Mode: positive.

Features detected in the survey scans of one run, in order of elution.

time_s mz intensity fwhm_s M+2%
974 659.654 1.7e1 3 -
974 658.535 1.3e1 7 -
974 585.506 9.1e0 3 -
974 165.997 9.1e0 4 -
974 610.628 3.2e1 6 -
974 553.567 2.3e1 5 -
974 587.541 1.6e1 8 -
974 661.651 1.5e1 10 -
974 601.566 1.3e1 5 -
974 684.665 1.2e1 4 -
974 142.098 7.1e0 4 -
975 560.516 1.9e1 6 -
975 339.349 1.6e1 6 -
975 113.017 1.6e1 4 -
975 658.227 3.6e1 4 -
975 524.523 2.6e1 5 -
975 647.635 2.0e1 4 -
975 589.550 2.0e1 12 -
975 659.636 1.9e1 5 -
975 507.494 1.1e1 4 -
975 436.363 5.1e0 5 -
975 715.716 4.9e0 5 -
976 593.592 3.2e1 9 -
976 605.584 3.0e1 6 -
976 223.071 2.8e1 4 -
976 662.663 2.6e1 4 -
976 577.557 2.3e1 5 -
976 492.453 1.0e1 5 -
976 115.965 8.1e0 3 -
976 702.543 7.1e0 8 -
976 750.733 6.1e0 4 -
976 581.577 3.1e1 4 -
976 631.588 2.1e1 4 -
976 453.777 1.0e1 4 -
977 688.681 2.1e1 3 -
977 712.690 1.0e1 5 -
977 596.612 3.4e1 17 -
977 536.522 3.3e1 7 -
977 141.983 3.1e1 6 -
977 143.961 2.8e1 7 -
977 563.536 1.7e1 5 -
977 498.505 1.6e1 3 -
977 657.645 1.1e1 4 -
977 569.483 1.1e1 3 -
978 579.555 2.4e1 3 -
978 540.560 2.4e1 5 -
978 182.970 2.3e1 9 -
978 549.525 1.8e1 6 -
978 626.558 1.1e1 4 -
978 165.995 8.1e0 5 -
978 406.341 2.7e1 5 -
978 615.564 1.8e1 5 -
978 512.524 1.6e1 7 -
978 537.506 1.3e1 7 -
978 226.953 6.1e0 6 -
979 551.526 2.7e1 4 -
979 526.532 2.4e1 7 -
979 591.575 2.9e1 12 -
979 658.636 2.2e1 6 -
979 149.029 2.0e1 3 -
979 600.545 1.6e1 7 -
979 701.631 1.0e1 5 -
980 243.889 3.5e1 5 -
980 562.544 3.3e1 11 -
980 112.518 1.5e1 3 -
980 585.518 1.2e1 5 -
980 185.117 6.1e0 5 -
980 274.175 6.1e0 5 -
980 645.618 1.7e1 4 -
980 720.734 1.5e1 8 -
980 672.640 1.4e1 5 -
980 571.589 1.3e1 5 -
981 650.665 3.7e1 6 -
981 581.596 2.8e1 8 -
981 215.131 2.1e1 7 -
981 510.518 1.7e1 5 -
981 520.493 1.6e1 5 -
981 170.100 1.3e1 7 -
981 625.212 1.2e1 2 -
981 112.109 9.3e0 6 -
981 568.583 3.5e1 9 -
981 540.551 2.7e1 4 -
982 634.635 3.2e1 5 -
982 554.577 2.7e1 6 -
982 534.500 2.0e1 8 -
982 597.608 1.2e1 9 -
982 112.087 8.9e0 4 -
982 282.228 8.1e0 7 -
982 648.648 3.6e1 24 -
982 644.611 2.5e1 2 -
982 413.283 2.2e1 8 -
982 533.500 1.5e1 6 -
982 245.885 1.3e1 4 -
983 622.647 3.3e1 4 -
983 604.592 3.2e1 7 -
983 567.563 2.9e1 12 -
983 704.677 2.5e1 5 -
983 631.590 2.3e1 3 -
983 565.563 2.0e1 6 -
983 141.959 1.5e1 9 -
983 112.523 1.4e1 4 -
983 715.208 1.6e1 6 -
983 589.572 1.5e1 6 -
983 149.937 7.1e0 4 -
984 538.547 3.1e1 7 -
984 605.577 2.2e1 6 -
984 523.508 1.7e1 3 -
984 610.638 3.0e1 5 -
984 658.627 2.5e1 8 -
985 624.202 3.3e1 8 -
985 553.564 2.9e1 8 -
985 652.672 2.4e1 8 -
985 102.090 1.2e1 6 -
985 607.597 3.3e1 7 -
985 217.114 2.4e1 10 -
985 182.195 2.3e1 5 -
985 140.995 1.9e1 5 -
985 534.523 1.7e1 4 -
985 927.265 1.2e1 8 -
985 559.504 1.0e1 4 -
985 112.517 1.0e1 6 -
986 630.605 2.6e1 7 -
986 595.620 2.5e1 4 -
986 103.962 1.9e1 5 -
986 105.958 1.2e1 17 -
986 719.709 9.1e0 4 -
986 492.457 8.1e0 6 -
986 734.736 1.2e1 4 -
986 112.118 1.1e1 3 -
987 648.635 3.0e1 7 -
987 540.563 2.7e1 3 -
987 522.512 1.8e1 5 -
987 141.988 1.6e1 6 -
987 549.516 1.6e1 6 -
987 667.665 1.4e1 4 -
987 124.091 1.1e1 4 -
987 664.671 3.1e1 5 -
987 355.290 1.3e1 3 -
987 513.531 8.6e0 3 -
987 310.320 7.1e0 5 -
988 146.986 3.7e1 5 -
988 184.993 2.8e1 4 -
988 579.564 2.7e1 5 -
988 660.658 2.3e1 4 -
988 563.536 2.0e1 9 -
988 674.667 3.0e1 4 -
988 554.571 2.8e1 4 -
988 647.631 2.1e1 4 -
988 575.544 2.0e1 4 -
988 616.577 2.0e1 5 -
988 548.522 1.7e1 5 -
988 539.530 1.7e1 5 -
988 413.276 1.6e1 5 -
988 470.470 1.0e1 6 -
989 616.593 2.7e1 4 -
989 182.970 2.3e1 5 -
989 577.561 2.0e1 3 -
989 733.705 1.4e1 9 -
989 665.695 1.2e1 4 -
989 707.522 1.0e1 3 -
989 615.155 8.1e0 5 -
989 538.539 2.9e1 7 -
989 591.566 2.5e1 18 -
989 516.462 1.2e1 5 -
989 514.542 8.7e0 5 -
990 560.506 1.8e1 4 -
990 111.524 1.6e1 8 -
990 186.986 1.4e1 4 -
990 547.501 1.2e1 5 -
990 552.549 2.8e1 4 -
990 605.584 2.4e1 4 -
990 524.538 2.2e1 4 -
990 102.092 1.6e1 11 -
990 284.920 1.0e1 5 -
990 503.455 5.1e0 3 -
990 478.439 5.1e0 4 -
991 624.652 2.6e1 5 -
991 602.563 2.4e1 6 -
991 536.515 2.2e1 6 -
991 644.612 2.2e1 7 -
991 512.517 1.4e1 4 -
991 105.955 1.2e1 4 -
991 728.725 6.1e0 7 -
991 606.615 3.7e1 3 -
991 623.632 2.0e1 5 -
991 621.618 1.9e1 5 -
991 520.499 1.7e1 6 -
991 141.000 1.7e1 6 -
991 627.588 1.4e1 5 -
991 438.387 6.1e0 6 -
991 513.539 6.1e0 4 -
992 564.565 3.4e1 6 -
992 535.507 1.9e1 4 -
992 539.538 1.5e1 6 -
992 170.101 1.0e1 8 -
992 570.470 1.3e1 4 -
992 158.973 5.9e0 5 -
993 565.554 2.1e1 8 -
993 674.645 2.0e1 5 -
993 339.358 1.5e1 10 -
993 650.665 3.6e1 7 -
993 622.626 3.3e1 4 -
993 596.621 2.9e1 5 -
994 622.643 3.3e1 9 -
994 582.587 3.0e1 6 -
994 500.542 7.1e0 3 -
994 618.603 3.4e1 15 -
994 624.644 2.5e1 8 -
994 595.606 2.5e1 7 -
994 536.528 2.1e1 4 -
994 635.665 1.6e1 4 -
994 670.639 1.6e1 5 -
994 124.090 1.2e1 4 -
995 564.554 3.4e1 12 -
995 590.557 2.9e1 7 -
995 616.586 2.8e1 5 -
995 630.596 2.2e1 5 -
995 136.021 1.1e1 2 -
995 601.528 2.4e1 4 -
995 100.508 1.5e1 5 -
995 698.660 1.1e1 3 -
995 141.986 9.6e0 6 -
996 563.537 1.9e1 4 -
996 215.133 1.7e1 3 -
996 561.521 1.6e1 3 -
996 619.457 1.2e1 4 -
996 355.289 1.2e1 6 -
996 734.685 9.1e0 3 -
996 538.534 3.1e1 7 -
996 103.959 3.1e1 34 -
996 568.581 2.9e1 4 -
996 508.483 2.0e1 4 -
996 567.564 1.9e1 6 -
996 531.417 1.7e1 4 -
996 687.678 1.1e1 4 -
997 594.612 3.5e1 4 -
997 646.637 2.7e1 4 -
997 522.512 1.9e1 9 -
997 574.528 1.8e1 8 -
997 661.628 1.5e1 4 -
997 171.145 1.1e1 4 -
998 184.992 1.8e1 6 -
998 566.566 2.9e1 4 -
998 604.587 2.8e1 4 -
998 623.626 2.6e1 3 -
998 575.540 2.3e1 7 -
999 634.631 3.3e1 7 -
999 590.566 2.4e1 5 -
999 129.991 1.2e1 3 -
999 686.671 1.3e1 5 -
999 643.603 1.3e1 7 -
999 228.199 6.1e0 6 -
1000 498.494 1.4e1 5 -
1000 633.608 1.8e1 5 -
1001 588.545 2.6e1 6 -
1001 662.676 2.5e1 7 -
1001 315.190 1.0e1 4 -
1001 709.673 7.1e0 3 -
1001 608.619 3.3e1 7 -
1001 605.588 2.7e1 4 -
1001 672.656 1.7e1 4 -
1001 690.694 1.7e1 5 -
1001 170.103 1.0e1 7 -
1002 552.559 3.3e1 5 -
1002 261.149 1.3e1 5 -
1002 112.085 1.1e1 5 -
1002 521.484 9.1e0 5 -
1002 658.640 2.4e1 5 -
1002 647.623 2.1e1 4 -
1002 650.654 2.1e1 4 -
1002 649.654 2.0e1 12 -
1002 591.577 1.6e1 4 -
1002 571.493 1.4e1 9 -
1002 612.546 1.2e1 5 -
1003 592.583 3.5e1 7 -
1003 632.613 3.2e1 11 -
1003 436.367 3.0e1 7 -
1003 622.632 3.6e1 5 -
1003 644.613 2.7e1 7 -
1003 927.232 9.6e0 8 -
1004 578.564 3.0e1 3 -
1004 273.171 3.0e1 14 -
1004 596.632 2.5e1 5 -
1004 554.566 2.3e1 5 -
1004 550.528 3.0e1 4 -
1004 567.575 2.4e1 5 -
1004 577.545 1.7e1 7 -
1004 663.648 1.6e1 5 -
1004 612.643 1.5e1 2 -
1005 580.590 3.7e1 5 -
1005 590.567 3.1e1 4 -
1005 171.150 1.2e1 3 -
1005 538.543 2.7e1 5 -
1005 646.635 2.7e1 3 -
1005 600.552 1.8e1 14 -
1005 696.664 1.6e1 4 -
1005 498.507 1.5e1 6 -
1005 539.533 1.4e1 12 -
1005 173.081 9.1e0 4 -
1006 610.631 2.7e1 4 -
1006 540.552 2.3e1 6 -
1006 217.108 1.9e1 3 -
1006 545.479 1.6e1 5 -
1006 124.091 1.3e1 4 -
1006 157.087 1.1e1 3 -
1006 519.295 5.1e0 3 -
1006 594.601 3.5e1 4 -
1006 595.598 2.5e1 7 -
1006 596.610 2.5e1 4 -
1006 510.503 1.5e1 4 -
1006 399.321 1.3e1 6 -
1006 694.749 1.1e1 4 -
1007 533.463 8.8e0 4 -
1007 515.428 6.1e0 6 -
1007 581.575 2.3e1 5 -
1007 102.086 2.0e1 6 -
1007 359.235 1.1e1 6 -
1008 537.171 3.6e1 6 -
1008 538.172 2.6e1 4 -
1008 605.568 2.2e1 5 -
1008 541.130 1.9e1 3 -
1008 712.685 1.0e1 3 -
1008 622.622 3.2e1 6 -
1008 648.653 3.1e1 2 -
1008 582.610 2.9e1 4 -
1008 664.688 2.8e1 5 -
1008 674.643 2.4e1 5 -
1008 536.521 2.3e1 12 -
1008 673.628 1.7e1 3 -
1008 611.662 1.3e1 5 -
1008 139.994 1.2e1 3 -
1008 748.626 7.1e0 6 -
1009 631.587 1.9e1 11 -
1009 482.475 9.1e0 5 -
1009 604.584 3.3e1 11 -
1009 112.092 1.1e1 7 -
1010 636.641 3.4e1 10 -
1010 567.575 1.7e1 4 -
1010 665.696 1.3e1 5 -
1010 482.411 1.2e1 5 -
1010 620.618 3.7e1 6 -
1010 550.533 2.6e1 5 -
1010 509.478 1.7e1 4 -
1010 359.246 1.4e1 4 -
1011 622.640 3.7e1 4 -
1011 580.598 3.5e1 3 -
1011 182.199 2.8e1 4 -
1011 581.584 2.2e1 6 -
1011 574.542 1.9e1 5 -
1011 702.702 1.6e1 3 -
1011 129.992 1.2e1 8 -
1011 735.712 1.0e1 7 -
1011 540.573 2.1e1 3 -
1011 510.510 1.7e1 5 -
1011 671.610 1.2e1 4 -
1011 495.484 1.2e1 6 -
1011 271.176 9.1e0 5 -
1012 566.571 3.6e1 13 -
1012 414.279 2.4e1 4 -
1012 746.743 6.1e0 3 -
1012 554.570 3.5e1 9 -
1012 676.673 2.7e1 8 -
1012 588.543 2.0e1 4 -
1012 563.530 1.8e1 4 -
1012 670.614 1.4e1 5 -
1013 596.609 3.7e1 3 -
1013 273.167 3.1e1 3 -
1013 547.502 1.2e1 4 -
1013 519.459 1.1e1 5 -
1013 157.089 8.1e0 7 -
1013 657.615 1.9e1 4 -
1013 598.610 1.8e1 4 -
1013 584.521 1.3e1 5 -
1013 105.956 1.1e1 4 -
1013 746.588 8.1e0 4 -
1013 112.117 7.1e0 5 -
1014 414.276 3.1e1 3 -
1014 590.568 3.0e1 10 -
1014 587.535 1.7e1 7 -
1014 523.524 1.3e1 5 -
1014 662.673 2.7e1 7 -
1014 217.114 1.9e1 3 -
1015 643.591 2.3e1 4 -
1015 708.695 1.1e1 6 -
1015 636.654 3.7e1 3 -
1015 618.610 3.3e1 7 -
1015 652.654 2.5e1 4 -
1015 102.088 1.7e1 6 -
1015 265.969 1.1e1 6 -
1016 624.658 3.2e1 8 -
1016 553.552 1.8e1 4 -
1016 616.592 2.8e1 8 -
1016 621.619 2.0e1 6 -
1016 561.513 1.7e1 5 -
1016 229.147 1.6e1 8 -
1016 600.542 1.5e1 4 -
1016 532.494 1.3e1 4 -
1016 541.565 1.1e1 4 -
1017 610.623 3.0e1 7 -
1017 704.708 2.0e1 5 -
